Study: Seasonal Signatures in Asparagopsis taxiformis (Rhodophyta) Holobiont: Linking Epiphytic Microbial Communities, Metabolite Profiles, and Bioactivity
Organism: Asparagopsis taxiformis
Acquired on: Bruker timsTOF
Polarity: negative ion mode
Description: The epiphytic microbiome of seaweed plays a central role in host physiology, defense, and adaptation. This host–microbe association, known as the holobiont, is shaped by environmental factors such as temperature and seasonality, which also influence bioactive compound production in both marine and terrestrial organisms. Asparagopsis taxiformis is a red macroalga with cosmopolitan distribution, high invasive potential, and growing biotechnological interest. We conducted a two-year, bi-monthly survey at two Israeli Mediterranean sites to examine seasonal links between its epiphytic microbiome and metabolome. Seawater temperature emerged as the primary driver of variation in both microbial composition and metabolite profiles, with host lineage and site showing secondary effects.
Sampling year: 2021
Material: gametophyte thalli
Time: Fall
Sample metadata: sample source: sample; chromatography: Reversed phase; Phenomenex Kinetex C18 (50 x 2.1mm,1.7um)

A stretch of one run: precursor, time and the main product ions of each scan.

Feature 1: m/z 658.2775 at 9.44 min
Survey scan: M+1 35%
m/z | RA
---: | ---:
126.9050 | 100
656.4260 | 51

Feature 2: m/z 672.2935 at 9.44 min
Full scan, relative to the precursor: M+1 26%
m/z | RA
---: | ---:
126.9035 | 41
282.2765 | 22
284.2614 | 100
519.9732 | 23
611.3399 | 25
613.3271 | 22

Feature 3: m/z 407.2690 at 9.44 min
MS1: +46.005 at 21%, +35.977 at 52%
m/z | RA
---: | ---:
203.1103 | 11
389.2552 | 100
390.2570 | 41
407.2653 | 33

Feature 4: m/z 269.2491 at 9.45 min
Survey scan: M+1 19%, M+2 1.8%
m/z | RA
---: | ---:
269.2475 | 100

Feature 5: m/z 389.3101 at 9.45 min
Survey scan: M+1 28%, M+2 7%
m/z | RA
---: | ---:
245.1106 | 39
329.2893 | 100

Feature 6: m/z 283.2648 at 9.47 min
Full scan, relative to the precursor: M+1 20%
m/z | RA
---: | ---:
221.0680 | 16
283.2644 | 100

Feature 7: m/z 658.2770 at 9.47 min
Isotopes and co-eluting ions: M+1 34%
m/z | RA
---: | ---:
126.9054 | 100
255.2361 | 29
656.4191 | 35

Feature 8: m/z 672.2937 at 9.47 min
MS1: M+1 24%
m/z | RA
---: | ---:
126.9053 | 59
264.9877 | 31
284.2610 | 100
448.2469 | 22

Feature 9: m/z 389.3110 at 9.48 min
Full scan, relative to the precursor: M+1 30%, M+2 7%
m/z | RA
---: | ---:
329.2878 | 100

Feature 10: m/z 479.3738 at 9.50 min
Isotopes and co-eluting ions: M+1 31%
m/z | RA
---: | ---:
126.9037 | 100

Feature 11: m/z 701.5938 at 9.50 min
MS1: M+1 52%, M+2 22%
m/z | RA
---: | ---:
126.9037 | 6
312.2915 | 6
641.5732 | 100
642.5749 | 53
643.5773 | 20

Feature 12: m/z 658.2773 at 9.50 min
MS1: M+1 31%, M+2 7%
m/z | RA
---: | ---:
126.9041 | 100
483.7881 | 52

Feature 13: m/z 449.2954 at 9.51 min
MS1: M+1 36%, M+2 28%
m/z | RA
---: | ---:
356.8486 | 11
363.1844 | 100
364.1873 | 34
411.2606 | 12
433.2639 | 69
434.2624 | 25

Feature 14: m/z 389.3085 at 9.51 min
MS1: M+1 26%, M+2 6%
m/z | RA
---: | ---:
329.2889 | 100

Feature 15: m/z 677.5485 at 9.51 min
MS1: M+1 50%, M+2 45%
m/z | RA
---: | ---:
126.9053 | 100

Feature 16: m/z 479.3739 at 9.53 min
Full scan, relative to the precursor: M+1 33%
m/z | RA
---: | ---:
251.1320 | 78
323.2864 | 100
389.2575 | 75

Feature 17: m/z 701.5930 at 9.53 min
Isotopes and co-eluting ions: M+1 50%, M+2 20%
m/z | RA
---: | ---:
312.2921 | 10
641.5728 | 100
642.5748 | 50
643.5762 | 16

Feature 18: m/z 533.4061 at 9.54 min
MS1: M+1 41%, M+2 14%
m/z | RA
---: | ---:
126.9050 | 29
219.0900 | 4
473.3849 | 100
474.3867 | 46
475.3874 | 9

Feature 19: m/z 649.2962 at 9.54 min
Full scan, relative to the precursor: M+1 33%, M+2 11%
m/z | RA
---: | ---:
126.9049 | 100

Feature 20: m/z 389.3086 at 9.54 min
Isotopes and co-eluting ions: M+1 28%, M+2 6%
m/z | RA
---: | ---:
329.2853 | 100

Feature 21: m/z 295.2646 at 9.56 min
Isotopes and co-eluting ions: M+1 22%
m/z | RA
---: | ---:
238.9138 | 7
295.2661 | 100

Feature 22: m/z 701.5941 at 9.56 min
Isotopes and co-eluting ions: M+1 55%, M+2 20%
m/z | RA
---: | ---:
126.9040 | 5
312.2915 | 13
641.5721 | 100
642.5739 | 57
643.5737 | 14

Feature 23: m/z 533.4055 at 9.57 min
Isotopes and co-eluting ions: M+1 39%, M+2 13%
m/z | RA
---: | ---:
126.9053 | 16
192.0666 | 5
457.3539 | 5
473.3840 | 100
474.3870 | 42

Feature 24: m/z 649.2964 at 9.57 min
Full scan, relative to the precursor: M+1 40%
m/z | RA
---: | ---:
126.9044 | 100

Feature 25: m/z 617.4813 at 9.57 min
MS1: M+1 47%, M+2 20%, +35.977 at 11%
m/z | RA
---: | ---:
126.9050 | 73
138.0513 | 24
219.0659 | 33
363.1835 | 82
364.1845 | 48
383.2584 | 21
531.3740 | 100
532.3735 | 70
533.3693 | 33
601.4575 | 81
602.4517 | 39
617.4812 | 23

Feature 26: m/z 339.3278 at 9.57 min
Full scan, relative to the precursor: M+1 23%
m/z | RA
---: | ---:
295.2654 | 18
339.3287 | 100

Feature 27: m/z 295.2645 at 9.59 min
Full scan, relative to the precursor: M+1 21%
m/z | RA
---: | ---:
238.9157 | 7
295.2645 | 100

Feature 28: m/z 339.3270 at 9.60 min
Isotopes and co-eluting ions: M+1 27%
m/z | RA
---: | ---:
339.3268 | 100

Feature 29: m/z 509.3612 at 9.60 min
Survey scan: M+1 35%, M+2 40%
m/z | RA
---: | ---:
126.9019 | 100

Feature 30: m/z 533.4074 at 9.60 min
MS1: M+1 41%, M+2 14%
m/z | RA
---: | ---:
126.9046 | 14
473.3849 | 100
474.3858 | 47
475.3863 | 11

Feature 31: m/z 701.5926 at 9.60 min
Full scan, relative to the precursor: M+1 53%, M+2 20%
m/z | RA
---: | ---:
312.2915 | 31
313.2905 | 5
496.2835 | 6
641.5736 | 100
642.5751 | 53
643.5750 | 14

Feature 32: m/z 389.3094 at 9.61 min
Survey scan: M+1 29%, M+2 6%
m/z | RA
---: | ---:
329.2901 | 100
330.2971 | 56

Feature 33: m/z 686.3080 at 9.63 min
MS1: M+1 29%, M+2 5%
m/z | RA
---: | ---:
126.9040 | 18
312.2903 | 8
641.5707 | 100
642.5735 | 35

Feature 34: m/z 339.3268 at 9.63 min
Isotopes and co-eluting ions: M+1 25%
m/z | RA
---: | ---:
295.2631 | 7
339.3266 | 100

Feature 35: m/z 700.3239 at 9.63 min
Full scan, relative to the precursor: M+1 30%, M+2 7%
m/z | RA
---: | ---:
126.9053 | 4
312.2893 | 37
313.2944 | 7
456.2696 | 4
476.2768 | 4
516.2904 | 5
641.5723 | 100
642.5757 | 38

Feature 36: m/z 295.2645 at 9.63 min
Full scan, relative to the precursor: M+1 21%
m/z | RA
---: | ---:
295.2646 | 100

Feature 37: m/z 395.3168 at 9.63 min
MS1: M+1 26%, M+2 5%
m/z | RA
---: | ---:
117.0191 | 100
295.2676 | 62

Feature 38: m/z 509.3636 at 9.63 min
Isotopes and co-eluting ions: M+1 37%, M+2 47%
m/z | RA
---: | ---:
272.2291 | 100

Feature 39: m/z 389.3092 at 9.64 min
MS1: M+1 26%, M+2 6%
m/z | RA
---: | ---:
329.2862 | 100
330.2908 | 82

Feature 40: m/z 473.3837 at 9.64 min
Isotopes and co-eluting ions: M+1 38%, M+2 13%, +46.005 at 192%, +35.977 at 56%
m/z | RA
---: | ---:
219.0867 | 12
473.3851 | 100
